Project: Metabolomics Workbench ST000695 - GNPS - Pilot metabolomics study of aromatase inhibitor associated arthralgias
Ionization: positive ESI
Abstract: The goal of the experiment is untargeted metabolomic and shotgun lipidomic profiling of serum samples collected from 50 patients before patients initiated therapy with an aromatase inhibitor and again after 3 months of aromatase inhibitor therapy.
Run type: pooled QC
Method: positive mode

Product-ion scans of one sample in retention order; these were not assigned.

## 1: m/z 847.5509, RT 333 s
strong (>30%): 847.558 787.519 770.506
medium (5-30%): 830.534 774.476 686.382 552.337 401.194 219.172 195.035

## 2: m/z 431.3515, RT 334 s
strong (>30%): 237.083 195.038
medium (5-30%): 413.340 221.142 206.116 167.069 166.093 165.092 151.077 116.970

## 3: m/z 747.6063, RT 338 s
strong (>30%): 747.600 689.558 184.073
weak (<5%): 729.591 124.998

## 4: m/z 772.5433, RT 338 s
strong (>30%): 772.543
medium (5-30%): 712.543 184.073
weak (<5%): 754.545 737.562 714.503 711.552 653.471 529.480 496.340

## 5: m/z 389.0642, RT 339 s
strong (>30%): 195.036
medium (5-30%): 389.065 371.054 116.968
weak (<5%): 329.005 152.989 134.978

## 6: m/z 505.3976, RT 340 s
strong (>30%): 505.399 59.063
medium (5-30%): 444.989 391.346
weak (<5%): 470.355 446.988 444.970 425.379 282.815 195.031

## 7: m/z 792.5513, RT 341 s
strong (>30%): 792.543
medium (5-30%): 733.418 184.073
weak (<5%): 775.533 734.541 733.455 629.872 609.422 609.381 339.290

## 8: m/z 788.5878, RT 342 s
strong (>30%): 730.536
medium (5-30%): 788.590 184.073
weak (<5%): 594.485

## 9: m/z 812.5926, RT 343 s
strong (>30%): 754.535
medium (5-30%): 812.593 219.174 184.073
weak (<5%): 203.145

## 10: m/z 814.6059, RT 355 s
strong (>30%): 756.553
medium (5-30%): 814.606 184.074

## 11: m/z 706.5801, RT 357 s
strong (>30%): 706.583
medium (5-30%): 186.077 185.076 184.073
weak (<5%): 688.565 187.081 124.999

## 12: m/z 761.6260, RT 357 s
strong (>30%): 703.573
medium (5-30%): 761.622 184.073

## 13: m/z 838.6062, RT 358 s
strong (>30%): 780.552
medium (5-30%): 838.604 184.073

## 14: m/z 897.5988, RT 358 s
strong (>30%): 703.573
medium (5-30%): 897.599 184.073
weak (<5%): 685.566

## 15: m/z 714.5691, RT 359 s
strong (>30%): 703.575 666.480 573.489 184.073
medium (5-30%): 542.491
weak (<5%): 704.590 704.565 685.031 543.504 86.098

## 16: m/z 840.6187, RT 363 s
strong (>30%): 782.569
medium (5-30%): 840.616 184.074

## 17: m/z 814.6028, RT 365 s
strong (>30%): 756.552
medium (5-30%): 814.596 184.072

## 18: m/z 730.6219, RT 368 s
strong (>30%): 184.074
medium (5-30%): 185.077
weak (<5%): 728.247 712.582 125.000 86.097

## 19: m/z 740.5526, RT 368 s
strong (>30%): 740.549 599.502
medium (5-30%): 184.073
weak (<5%): 729.591 681.510 557.514 337.280 306.280 263.237

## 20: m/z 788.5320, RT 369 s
strong (>30%): 730.592 647.504 184.074
medium (5-30%): 729.484 728.574 728.523 478.328
weak (<5%): 729.596 603.543 185.077

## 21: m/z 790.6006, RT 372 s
strong (>30%): 732.551
medium (5-30%): 369.351 184.074
weak (<5%): 757.551 756.547 649.514 404.386

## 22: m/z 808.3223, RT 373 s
strong (>30%): 184.073
medium (5-30%): 805.976 186.078 185.077
weak (<5%): 806.564 125.000

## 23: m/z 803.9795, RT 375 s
strong (>30%): 783.570 782.566 184.073
medium (5-30%): 784.571 185.076
weak (<5%): 758.560 745.479 621.481 125.000

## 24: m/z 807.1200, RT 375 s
strong (>30%): 184.073
medium (5-30%): 185.076
weak (<5%): 804.977 803.978 496.340 125.000 86.098

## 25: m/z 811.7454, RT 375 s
strong (>30%): 806.567 782.565 184.073
medium (5-30%): 807.571 783.572 186.079 185.076
weak (<5%): 808.564 187.080

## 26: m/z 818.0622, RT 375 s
strong (>30%): 808.582 807.560 806.568 760.595 759.592 759.561 184.073
medium (5-30%): 818.054 769.477 645.495

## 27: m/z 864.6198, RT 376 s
strong (>30%): 806.567
medium (5-30%): 864.619 184.073

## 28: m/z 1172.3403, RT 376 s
strong (>30%): 1172.335 806.570 804.544 782.571 780.542
medium (5-30%): 783.561 780.572 758.581 758.552 732.556

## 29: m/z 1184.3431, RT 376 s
strong (>30%): 804.546 782.567
medium (5-30%): 1184.342 828.546 806.568 783.568 780.528 770.566 758.564 184.073

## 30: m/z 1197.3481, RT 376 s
strong (>30%): 806.565 782.569
medium (5-30%): 1197.344 829.551 828.547 807.575 805.553 804.551 783.572 184.073
